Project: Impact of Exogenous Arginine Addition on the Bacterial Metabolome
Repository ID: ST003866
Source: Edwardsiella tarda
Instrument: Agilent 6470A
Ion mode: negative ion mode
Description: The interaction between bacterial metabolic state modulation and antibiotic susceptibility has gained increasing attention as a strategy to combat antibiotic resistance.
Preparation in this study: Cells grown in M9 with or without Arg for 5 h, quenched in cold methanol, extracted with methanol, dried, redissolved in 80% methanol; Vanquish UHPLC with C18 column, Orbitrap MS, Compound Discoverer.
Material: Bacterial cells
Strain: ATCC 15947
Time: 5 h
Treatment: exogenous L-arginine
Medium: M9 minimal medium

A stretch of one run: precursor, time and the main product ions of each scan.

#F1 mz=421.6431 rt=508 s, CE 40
	78.958   40
	152.995   53
	218.789   17
	218.825   8
	225.186   11
	253.217   100
	254.221   13
	277.867   5
	368.177   5
	400.991   5

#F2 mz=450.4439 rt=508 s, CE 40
	78.958   4
	253.218   100
	254.220   6

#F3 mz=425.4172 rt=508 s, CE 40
	78.958   17
	140.011   5
	196.037   9
	197.041   3
	227.201   43
	228.205   100
	229.207   4

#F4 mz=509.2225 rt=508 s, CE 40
	61.987   56
	78.958   67
	152.995   20
	153.998   9
	196.037   21
	227.201   100
	254.220   24
	333.916   9
	424.246   38
	509.216   51

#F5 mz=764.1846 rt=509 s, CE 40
	112.984   53
	196.037   22
	224.801   14
	224.822   12
	227.201   100
	264.026   11
	424.248   36
	492.236   32
	560.225   12
	668.486   12

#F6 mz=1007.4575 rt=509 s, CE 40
	78.958   16
	112.984   4
	140.011   4
	152.994   4
	196.037   12
	227.201   100
	424.246   48
	492.234   17
	871.490   9

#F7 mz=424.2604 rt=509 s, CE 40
	78.958   13
	140.011   4
	196.037   9
	227.201   100

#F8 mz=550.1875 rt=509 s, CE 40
	78.958   100
	141.959   15
	152.995   72
	178.883   14
	179.891   24
	196.894   29
	227.201   21
	253.217   34
	514.167   11
	550.185   76

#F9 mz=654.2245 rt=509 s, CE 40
	78.958   7
	112.984   13
	196.037   4
	253.217   100
	254.220   5
	450.263   49
	450.330   4
	518.247   16
	607.601   3

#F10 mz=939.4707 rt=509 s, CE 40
	78.958   15
	140.011   5
	196.037   10
	218.769   4
	218.790   4
	227.201   100
	424.247   57
	492.232   7
	871.484   7

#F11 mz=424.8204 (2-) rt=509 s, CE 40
	78.958   10
	140.011   4
	196.037   9
	227.201   100
	228.205   12

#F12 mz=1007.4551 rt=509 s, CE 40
	78.958   19
	140.010   4
	196.037   10
	227.201   100
	424.246   46
	492.233   22
	696.422   4
	871.479   6
	998.397   3

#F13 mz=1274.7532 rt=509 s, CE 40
	103.022   5
	224.817   9
	227.201   85
	342.698   7
	405.123   7
	424.246   100
	432.290   6
	828.308   6
	904.960   6
	1039.642   7

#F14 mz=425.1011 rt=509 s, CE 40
	78.958   30
	140.011   7
	196.037   12
	227.201   100
	228.205   88

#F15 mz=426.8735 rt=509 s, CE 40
	78.958   25
	80.962   5
	140.011   6
	196.037   9
	197.040   6
	198.042   7
	227.201   80
	228.204   75
	229.207   100
	230.210   6

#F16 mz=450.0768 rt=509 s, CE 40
	78.958   4
	253.217   100

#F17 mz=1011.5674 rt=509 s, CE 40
	78.958   83
	96.968   6
	152.995   100
	253.217   27
	267.232   25
	546.284   18
	560.300   16
	1011.571   32

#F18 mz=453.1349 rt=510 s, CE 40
	78.958   8
	112.984   51
	152.994   4
	180.972   8
	225.185   4
	248.960   17
	253.217   38
	254.220   100
	255.223   65
	256.226   62

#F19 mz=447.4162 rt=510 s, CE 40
	66.989   8
	78.958   13
	117.120   7
	146.960   43
	169.214   9
	174.955   100
	242.943   37
	311.001   9
	408.070   9

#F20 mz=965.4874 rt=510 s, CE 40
	78.958   19
	196.037   9
	218.774   6
	227.201   74
	253.217   100
	424.247   43
	450.262   46
	492.236   6
	518.254   7
	897.496   16

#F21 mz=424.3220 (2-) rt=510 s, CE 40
	78.958   10
	140.011   4
	196.037   8
	227.201   100
	228.205   10

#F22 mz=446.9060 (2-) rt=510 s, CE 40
	78.958   19
	146.960   46
	174.955   100
	177.091   9
	178.094   11
	196.037   21
	218.554   14
	218.593   22
	224.820   14
	242.944   38

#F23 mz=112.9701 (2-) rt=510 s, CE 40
	68.994   100
	84.990   15
	85.028   5
	97.930   18
	112.971   51
	218.542   13
	218.564   18
	218.584   10
	218.615   5
	223.947   8

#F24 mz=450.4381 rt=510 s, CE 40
	78.958   3
	253.217   100
	254.221   5

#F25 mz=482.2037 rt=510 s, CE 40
	78.958   50
	96.968   5
	140.010   3
	152.995   73
	196.037   10
	227.201   100
	381.204   33
	424.247   44
	467.264   3
	482.208   25

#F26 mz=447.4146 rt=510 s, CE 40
	78.958   10
	82.922   10
	117.109   7
	146.960   44
	168.140   6
	174.955   100
	218.159   82
	242.943   41

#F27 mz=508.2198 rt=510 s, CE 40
	78.958   68
	152.995   100
	164.926   5
	196.038   11
	218.794   14
	227.201   6
	253.217   91
	347.131   7
	407.220   21
	450.262   23

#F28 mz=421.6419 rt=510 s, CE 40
	78.958   34
	96.969   5
	152.995   49
	158.964   4
	167.011   8
	185.101   4
	225.186   11
	227.203   4
	253.217   100
	254.222   8

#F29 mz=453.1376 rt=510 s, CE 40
	78.958   8
	112.984   53
	180.972   11
	218.757   14
	225.186   5
	248.960   18
	253.217   37
	254.220   100
	255.223   61
	256.226   67

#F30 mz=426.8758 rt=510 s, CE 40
	78.958   28
	80.962   6
	140.011   8
	196.037   7
	197.041   4
	198.043   6
	227.201   79
	228.205   69
	229.207   100
	230.210   5

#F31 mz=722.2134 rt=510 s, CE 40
	78.958   4
	112.984   29
	224.800   4
	224.822   4
	253.217   100
	370.124   3
	450.262   35
	513.058   4
	518.250   32

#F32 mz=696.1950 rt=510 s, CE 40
	78.958   15
	112.984   36
	180.973   6
	196.037   13
	227.178   11
	227.201   100
	325.667   5
	424.247   38
	492.233   34
	637.864   6

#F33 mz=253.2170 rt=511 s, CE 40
	252.991   1
	253.131   1
	253.217   100
	253.282   1
	253.295   1

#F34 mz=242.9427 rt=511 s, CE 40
	118.965   18
	146.960   73
	174.955   100
	218.168   20
	222.999   3

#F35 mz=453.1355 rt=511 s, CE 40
	78.958   9
	112.984   66
	180.972   12
	216.053   4
	248.960   17
	253.217   40
	254.221   100
	254.251   3
	255.223   73
	256.226   56

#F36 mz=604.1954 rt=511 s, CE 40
	76.064   5
	78.958   10
	100.932   29
	115.919   100
	130.943   81
	131.943   6
	267.233   6
	279.967   5
	369.405   6

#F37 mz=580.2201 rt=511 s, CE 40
	78.958   100
	140.011   14
	152.994   15
	164.926   42
	196.038   47
	253.216   9
	279.990   16
	298.002   49
	373.146   24
	534.212   71

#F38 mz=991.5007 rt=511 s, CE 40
	78.958   6
	140.011   3
	214.047   3
	253.186   3
	253.217   100
	254.221   6
	450.262   41
	518.249   7
	923.523   9

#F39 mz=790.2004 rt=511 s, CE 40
	78.958   7
	112.984   50
	180.974   6
	218.013   70
	253.217   100
	450.262   28
	518.250   41
	653.522   6
	682.480   7

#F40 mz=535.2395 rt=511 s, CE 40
	61.987   49
	78.958   40
	152.994   16
	196.038   9
	217.989   22
	218.026   14
	224.816   9
	253.217   100
	450.262   27
	535.232   30

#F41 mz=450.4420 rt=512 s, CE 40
	78.958   4
	253.217   100
	254.220   6

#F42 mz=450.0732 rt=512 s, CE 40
	78.958   4
	253.217   100

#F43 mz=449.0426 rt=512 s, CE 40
	78.958   3
	253.218   100

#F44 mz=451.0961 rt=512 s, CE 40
	78.958   8
	214.048   4
	253.217   100
	254.221   96

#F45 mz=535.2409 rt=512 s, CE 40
	61.987   53
	78.958   43
	152.994   19
	217.995   40
	218.032   16
	224.803   11
	224.824   14
	227.200   11
	253.217   100
	450.263   31

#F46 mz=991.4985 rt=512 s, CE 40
	78.958   7
	217.871   32
	253.217   100
	254.219   5
	449.805   3
	450.262   42
	451.262   3
	518.248   7
	923.518   9
	987.825   3

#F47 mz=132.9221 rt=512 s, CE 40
	100.932   5
	115.920   100
	116.920   9
	117.917   6
	132.922   11

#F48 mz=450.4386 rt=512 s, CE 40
	78.958   4
	253.217   100
	254.220   7

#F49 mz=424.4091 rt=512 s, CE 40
	78.958   14
	140.011   5
	196.037   9
	227.201   100
	228.205   5

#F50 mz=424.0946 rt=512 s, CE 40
	78.958   11
	140.011   4
	196.037   8
	227.201   100
	228.205   3

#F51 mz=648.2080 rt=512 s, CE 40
	78.958   100
	152.995   22
	164.927   51
	196.038   52
	298.000   25
	325.995   26
	365.990   17
	373.146   24
	534.216   70
	602.209   19

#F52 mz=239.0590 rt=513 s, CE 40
	74.990   9
	91.021   6
	102.956   31
	178.992   4
	190.992   4
	217.861   14
	217.888   25
	218.987   6
	223.028   100
	224.028   4

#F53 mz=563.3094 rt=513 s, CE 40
	78.958   69
	112.984   20
	152.995   100
	217.863   44
	217.900   13
	224.817   20
	227.201   22
	253.217   62
	290.949   13
	563.312   81

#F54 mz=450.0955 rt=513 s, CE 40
	78.958   7
	214.047   4
	253.217   100
	254.220   97

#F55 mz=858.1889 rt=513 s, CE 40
	112.984   63
	180.972   14
	246.948   13
	248.960   14
	253.216   100
	450.262   17
	518.250   45

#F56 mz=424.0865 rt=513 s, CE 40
	78.958   11
	140.011   4
	196.037   8
	227.201   100

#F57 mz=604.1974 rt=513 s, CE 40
	78.958   17
	100.932   28
	114.955   9
	115.919   100
	130.943   60
	152.996   13
	217.749   11
	224.803   13
	224.826   12

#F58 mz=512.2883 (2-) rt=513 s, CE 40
	78.958   25
	152.995   62
	218.110   22
	218.138   23
	253.217   72
	254.221   6
	267.233   100
	268.237   9
	512.288   39
	757.350   11

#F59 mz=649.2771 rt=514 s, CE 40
	78.958   100
	152.994   56
	171.005   35
	217.898   40
	217.925   69
	267.232   13
	349.741   10
	607.045   10
	610.331   11
	649.279   30

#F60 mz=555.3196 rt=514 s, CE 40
	78.958   33
	152.995   25
	217.898   38
	217.935   10
	224.810   10
	227.201   10
	253.217   100
	267.233   10
	490.072   9
	555.324   25

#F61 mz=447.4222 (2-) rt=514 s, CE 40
	90.366   4
	146.960   37
	174.955   100
	224.782   7
	229.896   4
	242.943   50
	310.931   9
	457.315   4
	505.915   4
	553.852   4

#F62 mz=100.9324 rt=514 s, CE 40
	61.919   1
	86.000   5
	100.932   100

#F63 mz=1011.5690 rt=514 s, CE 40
	78.958   80
	96.968   6
	152.995   100
	220.170   6
	253.217   24
	267.233   24
	546.284   19
	560.300   17
	1011.570   30

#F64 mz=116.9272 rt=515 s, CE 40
	99.925   19
	100.925   3
	116.928   100

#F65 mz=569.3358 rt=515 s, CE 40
	78.958   11
	152.994   14
	217.787   21
	217.813   3
	253.186   4
	253.217   100
	254.219   4
	537.270   3
	569.342   18

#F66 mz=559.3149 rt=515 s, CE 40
	78.958   40
	152.995   48
	217.858   8
	217.905   14
	227.201   100
	227.225   8
	331.108   7
	424.247   12
	479.010   5
	559.312   49

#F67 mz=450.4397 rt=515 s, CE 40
	78.958   4
	253.217   100
	254.220   5

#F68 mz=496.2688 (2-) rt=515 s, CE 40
	78.901   7
	78.958   37
	152.995   100
	217.961   73
	227.200   16
	253.217   21
	267.233   29
	268.237   13
	496.268   82
	525.852   7

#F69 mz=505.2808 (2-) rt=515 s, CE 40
	78.958   25
	152.995   69
	196.037   6
	217.926   16
	253.217   92
	267.233   100
	268.236   5
	505.281   83
	743.325   11
	757.346   7

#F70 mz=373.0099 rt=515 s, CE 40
	146.961   23
	220.910   100
	228.989   43
	248.995   23
	304.986   23
	352.986   34

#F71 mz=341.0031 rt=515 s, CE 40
	51.919   47
	135.987   49
	216.989   85
	236.996   100
	247.814   50
	252.988   78
	300.990   65

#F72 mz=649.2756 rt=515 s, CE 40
	78.958   100
	152.995   70
	171.005   39
	179.866   10
	182.029   10
	277.108   10
	319.122   11
	421.233   18
	443.691   14
	649.277   25

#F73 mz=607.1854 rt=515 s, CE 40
	78.958   100
	115.920   14
	130.943   24
	152.995   19
	217.862   86
	217.889   55
	233.962   20
	307.999   64
	351.992   33
	487.058   16

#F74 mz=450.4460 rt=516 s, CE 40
	78.958   5
	253.217   100
	254.220   5

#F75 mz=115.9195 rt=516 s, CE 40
	99.925   33
	100.925   2
	115.920   100

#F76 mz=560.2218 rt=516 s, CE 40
	78.958   43
	152.995   46
	196.037   11
	219.277   58
	227.201   100
	228.205   37
	267.235   17
	417.378   9
	424.247   55
	492.231   17

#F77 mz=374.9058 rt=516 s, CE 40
	102.955   100
	221.038   61
	238.931   18
	314.988   24
	354.982   16

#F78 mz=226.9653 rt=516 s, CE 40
	86.993   12
	102.987   22
	114.988   15
	130.982   99
	142.992   6
	158.978   100
	162.999   7
	206.986   6
	217.749   8
	217.775   29

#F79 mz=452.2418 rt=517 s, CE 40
	78.958   17
	112.984   87
	152.995   17
	217.767   27
	217.794   14
	227.201   100
	248.960   31
	253.217   49
	254.220   48
	255.223   79

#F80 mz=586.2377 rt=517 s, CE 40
	72.100   4
	78.958   17
	152.995   12
	196.037   10
	218.078   48
	227.201   6
	253.217   100
	254.221   8
	450.263   59
	518.245   20

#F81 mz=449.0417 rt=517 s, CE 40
	78.958   10
	152.995   9
	196.038   3
	217.862   10
	253.217   100
	268.943   5
	342.961   4
	381.205   4
	449.047   8

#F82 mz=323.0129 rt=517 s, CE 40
	113.081   45
	152.075   44
	178.991   61
	216.988   85
	219.896   58
	219.941   47
	224.806   57
	262.994   45
	297.343   46
	302.988   100

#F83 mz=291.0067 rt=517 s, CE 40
	112.984   69
	116.994   65
	139.173   35
	166.991   44
	186.998   100
	204.989   47
	207.004   43
	224.799   41

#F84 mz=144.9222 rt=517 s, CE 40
	57.124   6
	70.654   7
	100.933   13
	115.919   100
	116.919   8
	120.814   5

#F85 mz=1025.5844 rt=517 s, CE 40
	78.958   100
	96.968   9
	152.995   100
	218.238   49
	253.216   23
	267.233   36
	560.299   5
	993.555   46
	994.566   5
	1025.580   9

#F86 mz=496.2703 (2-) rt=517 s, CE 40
	78.958   20
	152.995   100
	218.551   50
	218.577   32
	227.202   12
	237.355   9
	253.217   32
	267.234   34
	496.269   72
	947.819   9

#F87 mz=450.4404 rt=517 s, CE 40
	78.958   10
	140.011   3
	196.037   6
	253.217   100
	254.220   5

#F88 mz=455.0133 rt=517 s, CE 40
	78.958   5
	152.994   11
	227.201   100

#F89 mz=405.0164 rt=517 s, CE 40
	152.996   57
	218.926   79
	218.980   67
	224.816   100
	240.989   96
	260.996   81
	354.766   54
	356.978   71
	364.985   87
	384.991   66

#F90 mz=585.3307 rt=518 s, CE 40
	78.958   13
	112.118   5
	152.995   11
	217.802   47
	253.217   100
	319.228   4
	450.262   18
	518.250   9
	564.248   5
	585.334   28

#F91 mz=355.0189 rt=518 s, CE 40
	54.017   21
	175.981   21
	204.991   15
	218.781   100
	218.809   55
	314.987   20
	334.992   23

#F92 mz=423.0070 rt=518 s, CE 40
	78.958   16
	140.010   5
	152.995   7
	196.038   6
	219.020   23
	225.186   7
	227.201   100
	254.221   7
	255.233   11
	278.985   6

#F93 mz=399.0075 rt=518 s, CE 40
	217.911   56
	217.938   100
	378.990   16

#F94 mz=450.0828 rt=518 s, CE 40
	78.958   13
	140.011   4
	196.037   8
	253.217   100

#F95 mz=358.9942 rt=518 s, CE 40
	201.172   30
	244.987   37
	254.987   45
	279.786   33
	290.985   39
	318.983   43
	338.990   43
	358.995   100

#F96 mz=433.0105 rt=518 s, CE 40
	58.071   46
	85.070   47
	296.996   55
	372.996   71
	433.007   100

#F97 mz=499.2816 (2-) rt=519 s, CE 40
	78.958   12
	152.994   19
	158.977   15
	218.394   100
	227.203   12
	241.215   16
	253.217   12
	267.233   12
	458.983   13
	499.283   18

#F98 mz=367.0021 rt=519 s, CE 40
	299.259   100
	326.986   50
	346.994   48

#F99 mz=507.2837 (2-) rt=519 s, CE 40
	78.958   21
	140.011   8
	152.995   21
	217.854   66
	253.217   100
	254.221   9
	267.234   10
	268.237   11
	450.260   26
	507.284   34

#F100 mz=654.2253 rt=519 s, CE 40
	78.958   17
	112.984   16
	140.011   6
	196.037   15
	217.939   25
	253.217   100
	254.222   4
	450.262   61
	451.266   4
	518.248   21

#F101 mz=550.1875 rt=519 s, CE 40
	78.958   100
	99.925   14
	152.995   85
	178.884   17
	179.891   16
	196.894   20
	218.090   13
	218.116   35
	253.217   25
	550.182   59

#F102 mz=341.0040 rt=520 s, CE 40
	86.905   8
	216.990   19
	217.803   100

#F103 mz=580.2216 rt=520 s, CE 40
	78.958   59
	129.018   16
	152.995   100
	164.926   10
	196.038   12
	253.216   24
	298.001   10
	407.220   26
	450.263   9
	534.219   18

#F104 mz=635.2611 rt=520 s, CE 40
	78.958   100
	145.133   13
	152.995   53
	171.005   40
	297.872   14
	317.659   14
	321.048   14
	407.222   18
	508.314   14
	635.267   20

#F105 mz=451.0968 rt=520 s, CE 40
	78.958   23
	140.011   7
	196.037   13
	253.217   86
	254.221   100

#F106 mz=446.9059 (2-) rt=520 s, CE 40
	126.154   5
	126.973   6
	146.960   37
	174.955   100
	220.876   26
	242.943   38
	282.698   5
	310.932   9
	382.904   5
	881.239   5

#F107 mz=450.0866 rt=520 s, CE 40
	78.958   12
	140.011   4
	196.037   8
	253.217   100

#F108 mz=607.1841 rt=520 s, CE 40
	78.958   87
	130.943   8
	152.995   10
	194.915   12
	208.931   11
	233.963   22
	307.999   100
	326.010   18
	351.987   54
	543.463   8

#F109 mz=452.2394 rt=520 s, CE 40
	78.958   26
	112.984   7
	140.011   6
	196.037   7
	197.041   5
	198.041   5
	227.201   9
	253.217   61
	254.220   60
	255.223   100

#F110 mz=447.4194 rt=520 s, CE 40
	138.008   6
	146.960   56
	174.955   100
	242.943   48
	278.290   6

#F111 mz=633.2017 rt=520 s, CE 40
	78.958   100
	186.861   19
	233.960   25
	235.889   18
	281.320   18
	307.999   86
	326.008   34
	351.989   58
	365.084   21
	530.895   17

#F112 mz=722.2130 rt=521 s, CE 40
	78.958   16
	112.984   36
	140.011   4
	196.037   17
	218.150   9
	218.176   23
	253.217   100
	264.023   6
	450.262   39
	518.249   40

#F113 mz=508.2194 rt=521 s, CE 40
	78.958   22
	140.011   4
	152.995   18
	196.037   10
	220.013   11
	253.217   100
	407.221   5
	450.262   41
	508.217   27

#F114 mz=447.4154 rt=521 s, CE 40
	55.013   6
	85.113   5
	146.859   5
	146.960   48
	174.955   100
	217.791   31
	217.817   39
	242.943   43
	426.987   6

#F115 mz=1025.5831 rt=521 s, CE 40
	78.958   89
	96.968   9
	152.995   100
	217.822   42
	253.217   21
	267.233   39
	560.299   10
	993.560   37
	994.545   4
	1025.594   12

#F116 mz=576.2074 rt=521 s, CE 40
	78.958   52
	102.956   14
	152.995   93
	196.038   17
	217.782   27
	217.820   52
	224.826   17
	253.217   100
	450.261   15
	508.220   58

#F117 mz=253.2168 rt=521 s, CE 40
	232.983   1
	253.217   100

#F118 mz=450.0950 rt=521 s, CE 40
	78.958   13
	140.010   4
	196.037   9
	253.217   100
